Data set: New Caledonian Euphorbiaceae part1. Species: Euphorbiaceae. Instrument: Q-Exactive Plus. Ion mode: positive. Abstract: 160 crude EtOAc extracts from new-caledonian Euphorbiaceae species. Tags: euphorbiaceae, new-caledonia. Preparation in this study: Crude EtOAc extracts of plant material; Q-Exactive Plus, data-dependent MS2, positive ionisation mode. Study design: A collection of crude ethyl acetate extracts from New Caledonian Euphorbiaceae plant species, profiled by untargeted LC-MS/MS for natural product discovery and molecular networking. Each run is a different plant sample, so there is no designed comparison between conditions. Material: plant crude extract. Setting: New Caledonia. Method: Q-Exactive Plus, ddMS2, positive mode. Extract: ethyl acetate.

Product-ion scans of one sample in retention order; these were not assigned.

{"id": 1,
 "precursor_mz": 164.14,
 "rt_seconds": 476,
 "mz": [63.9800,72.9376,90.9481,99.9483,113.9638,114.9659,115.9431,131.9742,147.0440,164.1432],
 "rel": [2,26,8,2,91,2,2,22,2,100]}

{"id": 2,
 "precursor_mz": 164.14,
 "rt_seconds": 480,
 "mz": [72.9377,90.9481,99.9484,107.0860,113.9640,114.9656,115.9431,131.9743,133.9536,147.0443,154.9903,164.1434],
 "rel": [19,7,1,2,73,2,2,20,2,2,2,100]}

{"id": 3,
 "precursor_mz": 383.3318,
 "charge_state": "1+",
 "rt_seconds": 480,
 "mz": [55.0548,67.0549,69.0705,79.0547,81.0704,83.0860,85.0653,93.0702,95.0859,97.1015,105.0702,107.0858,109.1014,119.0857,121.1013,123.1171,133.1012,135.1168,137.1328,145.1012,147.1168,149.1324,159.1167,161.1325,163.1482,173.1322,175.1482,177.1643,187.1482,189.1637,191.1792,201.1633,203.1798,215.1788,217.1955,365.3206],
 "rel": [10,19,28,10,68,25,17,35,100,13,41,57,67,67,61,34,44,49,16,14,43,40,29,64,28,16,36,14,16,19,37,14,20,14,14,12]}

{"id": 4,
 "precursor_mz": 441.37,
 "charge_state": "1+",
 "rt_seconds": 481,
 "mz": [57.0706,59.0499,64.0655,67.0548,69.0705,81.0704,83.0859,93.0703,95.0859,97.1016,105.0701,107.0858,109.1014,119.0856,121.1013,123.1169,133.1012,135.1168,137.1325,145.1011,147.1168,149.1325,159.1167,161.1324,163.1481,173.1324,175.1480,177.1636,187.1481,189.1637,191.1797,201.1639,203.1797,215.1795,217.1948,441.3732],
 "rel": [18,15,18,20,39,78,28,33,100,27,24,62,83,39,80,40,45,57,18,19,41,50,26,37,32,20,31,15,26,30,24,18,24,15,15,39]}

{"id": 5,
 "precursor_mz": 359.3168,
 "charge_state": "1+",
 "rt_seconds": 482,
 "mz": [55.0551,57.0343,57.0707,58.0739,67.0550,69.0706,71.0863,75.0446,81.0706,83.0863,85.1019,95.0862,97.1019,109.1017,111.1174,123.1174,341.3075],
 "rel": [9,7,100,3,17,19,80,4,28,21,47,52,19,22,5,9,3]}

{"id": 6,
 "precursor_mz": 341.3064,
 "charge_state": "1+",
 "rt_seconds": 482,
 "mz": [55.0552,57.0344,57.0708,58.0742,67.0551,69.0707,71.0864,72.0897,81.0707,83.0863,85.1019,89.0605,95.0862,97.1019,99.1175,103.0760,109.1019,111.1176,123.1173,341.3046],
 "rel": [8,27,100,3,14,19,76,2,21,16,44,5,33,14,2,4,16,4,7,9]}

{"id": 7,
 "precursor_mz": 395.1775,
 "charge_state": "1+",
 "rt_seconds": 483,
 "mz": [57.0709,69.0709,81.0708,83.0866,93.0709,95.0865,96.0819,97.1021,98.0974,99.1005,107.0865,109.1020,121.1019,123.1176,133.1021,135.1177,137.1336,145.1020,147.1178,149.1335,159.1178,161.1332,173.1336,182.1550,311.1190,312.1219,395.1754],
 "rel": [5,5,8,3,3,8,3,2,100,4,3,6,3,3,3,3,2,4,4,2,4,2,2,16,53,6,2]}

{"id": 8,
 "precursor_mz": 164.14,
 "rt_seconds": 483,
 "mz": [72.9379,90.9483,99.9486,107.0861,113.9642,122.0717,131.9746,133.9539,135.0444,135.1047,145.0289,147.0443,164.1438],
 "rel": [13,5,1,1,47,1,12,1,2,1,1,4,100]}

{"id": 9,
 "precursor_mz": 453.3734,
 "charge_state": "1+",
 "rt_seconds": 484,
 "mz": [55.0550,57.0706,67.0548,69.0705,81.0705,83.0861,89.0601,93.0704,95.0860,97.1017,105.0704,107.0859,109.1015,119.0857,121.1015,123.1170,133.1012,135.1169,137.1326,138.1359,145.1014,147.1169,149.1325,159.1167,161.1328,163.1483,173.1324,175.1487,187.1476,189.1636,199.1483,201.1637,203.1793,217.1955,227.1800,229.1953],
 "rel": [5,10,9,14,71,7,6,9,100,6,7,18,36,12,18,28,13,15,88,6,8,10,11,7,9,5,7,5,8,12,5,7,9,6,5,5]}

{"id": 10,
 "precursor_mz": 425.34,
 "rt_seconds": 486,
 "mz": [55.0551,57.0707,67.0549,69.0706,81.0705,83.0861,85.0653,93.0704,95.0860,96.0893,97.1015,105.0702,107.0859,109.1015,119.0859,121.1014,123.1171,133.1013,135.1169,137.1326,145.1013,147.1169,149.1326,159.1170,161.1327,163.1484,173.1328,175.1484,177.1637,187.1483,189.1638,191.1796,201.1641,203.1799,215.1792,217.1953],
 "rel": [10,12,10,32,57,18,9,19,100,9,12,17,46,78,37,62,42,40,55,30,17,40,47,18,40,20,17,25,18,18,25,52,18,26,14,28]}

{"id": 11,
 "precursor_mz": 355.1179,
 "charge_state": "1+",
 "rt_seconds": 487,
 "mz": [63.9864,105.0702,115.0544,121.0650,131.0493,133.0291,133.0648,137.0599,145.0648,147.0440,161.0596,163.0390,163.0755,165.0541,165.0910,167.0702,173.0598,177.0547,178.0625,179.0703,181.0496,183.0437,187.0388,188.0465,193.0860,194.0938,195.0974,201.0545,235.0746,249.0904,262.0624,263.0694,276.0781,277.0858,280.0728,294.0886],
 "rel": [7,23,4,3,3,3,27,4,5,4,14,11,4,5,4,17,12,2,10,10,10,3,12,5,33,100,9,25,3,3,3,3,7,5,7,3]}

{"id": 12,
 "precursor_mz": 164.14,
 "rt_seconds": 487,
 "mz": [54.0346,72.9377,90.9481,99.9486,107.0857,113.9639,122.0714,131.9743,133.9538,135.0441,135.1041,164.1434],
 "rel": [1,11,4,1,1,40,2,11,1,1,1,100]}

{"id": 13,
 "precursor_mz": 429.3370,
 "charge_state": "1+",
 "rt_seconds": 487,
 "mz": [69.0705,81.0704,83.0860,93.0703,95.0859,99.0808,107.0858,109.1014,111.0806,119.0858,121.1013,123.1169,127.0755,133.1012,135.1168,137.1328,139.0751,145.1010,147.1167,149.1324,153.1274,159.1169,161.1322,163.1480,165.0910,175.1479,181.1224,187.1480,189.1634,199.1328,201.1642,203.1792,217.1954,229.1947,231.2107,311.2941],
 "rel": [44,43,35,20,100,17,48,62,19,20,83,45,18,33,77,23,20,19,42,33,65,19,30,18,18,24,51,21,27,28,16,16,17,19,38,31]}

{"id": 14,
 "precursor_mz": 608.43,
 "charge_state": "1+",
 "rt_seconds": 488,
 "mz": [117.0338,145.0286,146.0319,177.0548,178.0582],
 "rel": [3,36,5,100,20]}

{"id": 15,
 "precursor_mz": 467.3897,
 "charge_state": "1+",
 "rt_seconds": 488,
 "mz": [55.0550,57.0706,67.0549,69.0706,71.0863,81.0705,83.0862,89.0602,93.0705,95.0860,97.1018,105.0704,107.0860,109.1015,119.0859,121.1014,123.1171,131.0855,133.1014,135.1171,137.1326,138.1361,145.1015,147.1171,149.1326,159.1169,161.1326,171.1169,173.1325,185.1329,187.1486,189.1639,201.1646,213.1639,227.1792,229.1954],
 "rel": [6,14,14,16,6,71,11,8,12,100,6,10,23,43,11,21,38,7,20,19,79,6,12,14,14,10,10,7,9,8,8,7,8,7,9,7]}

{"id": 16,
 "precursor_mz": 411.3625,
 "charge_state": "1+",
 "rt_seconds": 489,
 "mz": [55.0549,57.0706,69.0704,71.0860,81.0703,83.0860,85.0652,93.0703,95.0859,96.0891,97.1015,105.0700,107.0858,109.1014,119.0856,121.1013,123.1170,133.1012,135.1168,137.1325,145.1009,147.1167,149.1323,159.1166,161.1325,163.1480,173.1321,175.1481,177.1634,187.1483,189.1637,191.1794,193.1582,201.1636,203.1798,411.3668],
 "rel": [19,20,44,10,59,69,19,22,100,11,18,11,45,78,31,52,35,28,38,22,14,24,33,20,25,24,14,20,13,15,17,22,14,14,12,18]}

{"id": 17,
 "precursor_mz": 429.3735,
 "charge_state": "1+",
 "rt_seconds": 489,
 "mz": [55.0550,57.0707,69.0705,71.0496,71.0860,81.0704,83.0861,85.0652,93.0703,95.0860,97.1015,105.0703,107.0859,109.1015,113.0965,119.0857,121.1014,123.1170,133.1012,135.1169,137.1325,147.1169,149.1325,159.1166,161.1324,163.1481,165.0908,173.1326,175.1484,177.1637,187.1482,189.1638,191.1795,203.1796,217.1954,311.2946],
 "rel": [11,14,22,9,10,40,32,15,16,100,14,15,38,66,13,28,54,24,40,41,14,35,29,13,26,32,20,8,18,12,12,28,65,33,12,33]}

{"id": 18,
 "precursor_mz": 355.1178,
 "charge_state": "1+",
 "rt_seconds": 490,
 "mz": [63.9891,95.0861,105.0704,115.0546,121.0653,133.0651,137.0600,147.0442,161.0599,163.0395,163.0754,165.0548,165.0911,167.0706,173.0600,177.0550,178.0627,179.0706,181.0505,187.0392,188.0468,193.0862,194.0941,195.0975,201.0550,249.0917,262.0621,263.0698,276.0786,277.0860,280.0733,294.0891,305.0811,322.0831,323.0906,337.1069],
 "rel": [10,6,27,6,4,30,10,6,17,12,4,7,4,16,8,3,10,10,7,14,4,33,100,10,15,4,5,5,10,9,5,4,4,4,6,4]}

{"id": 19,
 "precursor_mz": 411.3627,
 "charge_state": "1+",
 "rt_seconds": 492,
 "mz": [55.0550,57.0706,64.0228,67.0549,69.0706,81.0704,83.0860,85.0653,93.0701,95.0860,97.1016,105.0699,107.0858,109.1015,111.1174,119.0857,121.1013,123.1171,133.1013,135.1170,137.1326,145.1015,147.1169,149.1327,159.1167,161.1324,163.1483,173.1327,175.1485,177.1637,187.1483,189.1642,191.1796,193.1587,201.1642,203.1799],
 "rel": [10,9,18,11,27,48,14,23,16,100,11,11,39,75,12,29,42,39,28,37,22,14,22,27,14,22,30,10,18,13,12,19,24,17,9,15]}

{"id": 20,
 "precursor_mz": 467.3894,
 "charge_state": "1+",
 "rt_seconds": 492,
 "mz": [57.0706,67.0549,69.0705,81.0704,83.0860,93.0703,95.0860,96.0893,97.1016,105.0703,107.0858,109.1015,119.0858,121.1014,123.1170,133.1013,135.1168,137.1326,145.1012,147.1169,149.1325,159.1167,161.1324,173.1324,175.1483,185.1324,187.1484,189.1640,191.1797,199.1478,201.1638,213.1640,215.1788,217.1951,227.1796,229.1951],
 "rel": [14,15,15,71,13,14,100,7,8,16,26,48,14,23,35,23,24,78,11,18,18,13,16,9,8,6,10,13,8,7,11,7,8,9,9,8]}

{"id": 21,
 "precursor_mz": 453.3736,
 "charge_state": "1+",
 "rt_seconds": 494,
 "mz": [57.0706,64.0278,69.0705,81.0704,83.0859,89.0599,93.0703,95.0859,97.1016,105.0703,107.0859,109.1014,119.0855,121.1013,123.1169,133.1012,135.1169,137.1324,145.1012,147.1168,149.1322,159.1168,161.1323,163.1479,173.1323,175.1482,187.0363,187.1483,189.1635,191.1794,201.1634,203.1794,204.1835,215.1789,233.1538,393.3523],
 "rel": [13,25,18,41,12,18,13,83,14,12,26,48,25,30,27,19,22,39,10,21,21,12,21,17,10,22,26,15,57,19,30,100,15,16,12,18]}

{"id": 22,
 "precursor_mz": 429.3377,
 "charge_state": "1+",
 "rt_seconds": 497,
 "mz": [57.0705,69.0704,71.0862,81.0703,83.0859,93.0702,95.0858,105.0701,107.0857,109.1013,111.0806,119.0858,121.1013,123.1169,127.0753,133.1011,135.1168,137.1322,139.0753,145.1010,147.1167,149.1325,153.1272,159.1169,161.1320,163.1480,165.0910,173.1323,175.1479,181.1221,189.1636,199.1326,201.1635,229.1944,231.2103,311.2943],
 "rel": [29,46,18,58,26,37,100,16,46,77,24,18,83,47,24,36,90,24,23,19,45,28,75,26,35,21,58,21,25,65,29,31,18,20,33,96]}

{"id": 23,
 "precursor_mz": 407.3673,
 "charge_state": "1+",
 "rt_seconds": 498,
 "mz": [57.0706,67.0549,69.0704,81.0704,83.0859,93.0703,95.0858,97.1017,105.0702,107.0858,109.1014,119.0856,121.1012,123.1169,133.1011,135.1168,137.1323,145.1015,147.1167,149.1323,159.1169,161.1324,163.1482,173.1324,175.1481,177.1640,179.1066,187.1480,189.1636,191.1794,201.1636,203.1793,215.1792,217.1949,269.2264,407.3724],
 "rel": [16,16,35,61,24,30,100,16,25,64,83,39,68,46,45,50,33,20,54,43,20,49,26,17,31,21,17,21,33,37,28,60,21,37,16,23]}

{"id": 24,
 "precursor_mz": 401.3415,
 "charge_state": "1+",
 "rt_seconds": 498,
 "mz": [57.0705,67.0549,69.0704,71.0861,81.0703,83.0859,93.0702,95.0858,97.1014,107.0858,109.1014,111.1172,119.0856,121.1012,123.1168,133.1010,135.1168,137.1321,145.1010,147.1165,149.1324,157.1012,159.1168,161.0960,161.1320,163.1113,163.1480,173.1326,175.1117,253.1949,283.2630,311.2941,365.3200,383.3305,384.3335,401.3418],
 "rel": [27,12,30,23,92,34,19,100,23,28,46,14,16,21,20,21,27,11,20,23,18,26,33,13,12,16,12,14,48,14,76,13,36,50,12,70]}

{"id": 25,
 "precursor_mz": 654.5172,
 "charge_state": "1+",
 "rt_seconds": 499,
 "mz": [89.0603,133.0862,311.2950,312.2984],
 "rel": [13,4,100,13]}

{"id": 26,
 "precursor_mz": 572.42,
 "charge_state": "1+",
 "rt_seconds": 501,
 "mz": [89.0602,287.1478,572.4224],
 "rel": [1,3,100]}

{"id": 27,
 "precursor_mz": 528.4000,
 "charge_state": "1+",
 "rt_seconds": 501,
 "mz": [89.0603,243.1201,528.3964],
 "rel": [1,3,100]}

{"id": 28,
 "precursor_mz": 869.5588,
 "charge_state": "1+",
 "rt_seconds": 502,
 "mz": [69.0701,459.2176,460.2247,461.2329,492.2497,519.2392,520.2453,532.2461,533.2551,534.2580,565.2847,577.2463,592.2686,593.2758,594.2791],
 "rel": [3,12,8,4,2,6,2,3,100,23,2,3,30,99,25]}

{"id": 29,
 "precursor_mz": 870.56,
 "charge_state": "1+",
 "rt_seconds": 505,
 "mz": [63.9912,69.0708,81.0707,83.0865,95.0863,151.0396,459.2195,460.2247,461.2330,492.2526,505.2278,519.2396,520.2452,533.2575,534.2603,535.2656,561.2502,577.2469,592.2715,593.2784,594.2816,595.2834],
 "rel": [10,4,3,2,2,3,11,11,7,4,2,4,4,100,52,7,3,3,28,97,53,7]}

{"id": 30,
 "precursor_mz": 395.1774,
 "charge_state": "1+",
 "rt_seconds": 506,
 "mz": [57.0708,64.0323,64.0361,69.0708,81.0708,83.0864,89.0606,95.0865,96.0814,98.0973,99.1004,109.1019,145.1019,147.1178,159.1174,182.1549,311.1187,312.1209,395.1768],
 "rel": [3,2,2,4,4,2,2,3,3,100,4,3,3,3,2,14,50,6,2]}

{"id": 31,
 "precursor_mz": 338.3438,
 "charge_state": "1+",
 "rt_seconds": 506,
 "mz": [55.0553,57.0710,66.0129,67.0554,69.0710,71.0866,72.0819,79.0553,81.0710,83.0866,85.1022,86.0611,93.0710,95.0866,97.0658,97.1022,100.0768,107.0865,109.1021,111.0815,111.1177,114.0924,121.1023,123.1178,125.0974,125.1336,128.1084,135.1178,137.1337,139.1125,142.1241,149.1334,153.1284,163.1495,177.1653,303.3067],
 "rel": [31,81,8,24,100,51,8,7,50,97,29,14,17,52,28,87,26,24,30,21,36,31,31,19,17,9,15,38,8,11,8,19,9,13,4,8]}

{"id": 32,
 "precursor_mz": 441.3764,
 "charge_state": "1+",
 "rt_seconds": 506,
 "mz": [55.0552,64.0212,69.0709,81.0709,83.0866,93.0710,95.0866,97.1023,105.0709,107.0866,109.1022,111.1179,119.0866,121.1022,123.1178,133.1021,135.1178,137.1336,145.1022,147.1177,149.1335,159.1177,161.1335,163.1492,173.1333,175.1495,177.1652,187.1495,189.1653,191.1806,201.1651,203.1811,205.1966,215.1804,217.1960,441.3789],
 "rel": [14,14,32,44,21,27,95,19,16,58,100,12,25,72,48,29,56,21,12,32,43,15,32,36,14,24,21,16,26,29,14,26,16,13,20,27]}

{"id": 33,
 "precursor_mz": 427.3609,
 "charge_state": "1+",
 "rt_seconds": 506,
 "mz": [55.0553,57.0709,67.0552,69.0710,71.0866,81.0710,83.0865,85.1021,93.0709,95.0866,97.1024,105.0710,107.0866,109.1022,111.1179,119.0864,121.1022,123.1178,133.1020,135.1176,137.1338,145.1022,147.1178,149.1335,159.1176,161.1337,163.1486,173.0979,173.1333,175.1131,187.1495,191.1080,199.1498,241.1966,381.3540,427.3566],
 "rel": [22,35,19,80,34,69,62,22,37,100,29,21,51,91,20,27,48,57,32,43,19,37,67,35,47,32,22,18,22,20,18,31,19,19,44,24]}

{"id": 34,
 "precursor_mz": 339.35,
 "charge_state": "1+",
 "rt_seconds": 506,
 "mz": [55.0553,57.0710,64.0566,67.0553,69.0710,70.0742,71.0504,71.0866,72.0818,81.0709,83.0866,84.0899,85.1023,86.0611,93.0708,95.0866,96.0897,97.0659,97.1023,98.1056,100.0768,107.0868,109.1021,111.0813,111.1178,114.0923,121.1022,122.1058,123.1181,125.0970,128.1076,135.1178,139.1128,142.1238,149.1333,163.1494],
 "rel": [34,78,24,24,96,10,7,50,9,53,100,15,28,15,22,65,9,23,87,10,27,20,31,22,40,25,36,7,14,17,12,35,8,10,19,9]}

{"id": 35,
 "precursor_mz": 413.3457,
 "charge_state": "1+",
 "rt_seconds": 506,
 "mz": [57.0710,67.0553,69.0710,81.0710,83.0866,93.0709,95.0866,97.1021,105.0709,107.0866,109.1023,111.1178,119.0866,121.1023,123.1179,133.1021,135.1178,137.1335,139.0764,147.1178,149.1335,151.1492,153.0921,161.1337,163.1492,167.1080,173.1338,175.1496,177.1653,187.1491,189.1653,191.1808,201.1653,203.1809,217.1966,231.2125],
 "rel": [9,10,24,57,19,22,100,13,20,66,84,9,27,90,62,34,72,38,12,37,52,11,14,39,36,11,11,28,22,10,28,35,10,48,40,18]}

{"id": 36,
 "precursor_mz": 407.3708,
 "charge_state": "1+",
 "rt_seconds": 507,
 "mz": [67.0553,69.0710,81.0710,83.0866,93.0709,95.0866,97.1023,105.0709,107.0866,109.1022,119.0866,121.1022,123.1178,133.1021,135.1178,137.1334,145.1022,147.1178,149.1335,159.1179,161.1336,163.1492,173.1337,175.1493,177.1650,187.1494,189.1650,191.1806,201.1651,203.1809,215.1808,217.1966,229.1965,257.2280,269.2282,407.3702],
 "rel": [11,22,56,15,25,100,11,17,65,74,32,63,46,36,61,40,14,39,66,21,37,27,19,34,20,22,28,10,24,32,20,11,12,19,14,16]}

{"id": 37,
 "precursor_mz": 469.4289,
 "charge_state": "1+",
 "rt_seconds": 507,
 "mz": [55.0554,57.0346,57.0710,64.0704,67.0554,69.0710,70.0744,71.0866,79.0553,81.0710,83.0502,83.0866,84.0900,85.0658,85.1023,93.0709,95.0866,97.0659,97.1023,101.0607,107.0866,109.1023,111.0817,111.1179,121.1022,123.1178,125.0970,125.1335,135.1179,137.1335,139.1127,149.1335,153.1286,163.1493,177.1649,191.1813],
 "rel": [44,30,100,5,24,93,3,70,7,41,3,80,4,4,40,13,46,13,62,3,14,26,10,18,20,11,10,3,20,4,7,13,5,7,4,3]}

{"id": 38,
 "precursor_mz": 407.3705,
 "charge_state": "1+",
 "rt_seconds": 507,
 "mz": [67.0553,69.0710,81.0710,83.0866,93.0710,95.0866,96.0899,97.1023,105.0709,107.0866,109.1022,110.1056,119.0865,121.1022,123.1179,133.1022,135.1178,137.1334,145.1021,147.1179,149.1335,150.1369,159.1179,161.1336,163.1493,173.1337,175.1494,177.1651,187.1495,189.1651,201.1652,203.1809,215.1809,229.1969,257.2282,407.3702],
 "rel": [10,20,56,15,25,100,12,11,18,63,74,9,33,67,44,33,58,39,12,36,58,10,19,37,23,17,28,19,17,23,22,28,19,10,16,10]}

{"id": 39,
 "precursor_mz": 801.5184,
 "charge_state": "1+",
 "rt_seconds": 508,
 "mz": [184.0747,251.1272,252.1308,293.1742,365.2325,431.2793,441.2644,442.2681,459.2751,460.2781,531.3329,555.3692,556.3718,573.3806,574.3841,783.5069,784.5107,801.5181],
 "rel": [4,31,2,17,2,4,29,5,100,18,6,13,3,44,11,11,4,13]}

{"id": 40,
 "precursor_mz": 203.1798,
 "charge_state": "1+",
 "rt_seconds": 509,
 "mz": [55.0550,67.0550,69.0706,79.0547,81.0705,83.0862,91.0547,93.0705,95.0861,96.0894,105.0703,107.0860,108.0893,109.1016,119.0859,120.0558,120.0893,121.1015,121.9666,122.1051,123.1172,131.0857,133.1015,134.1047,135.1175,145.1015,147.1170,148.1204,159.1168,160.1239,161.0824,161.1328,175.1484,181.0037,203.1798],
 "rel": [4,4,8,2,22,3,3,10,53,4,19,38,2,31,26,2,2,17,4,2,6,2,35,3,4,3,56,5,2,2,8,21,11,2,100]}
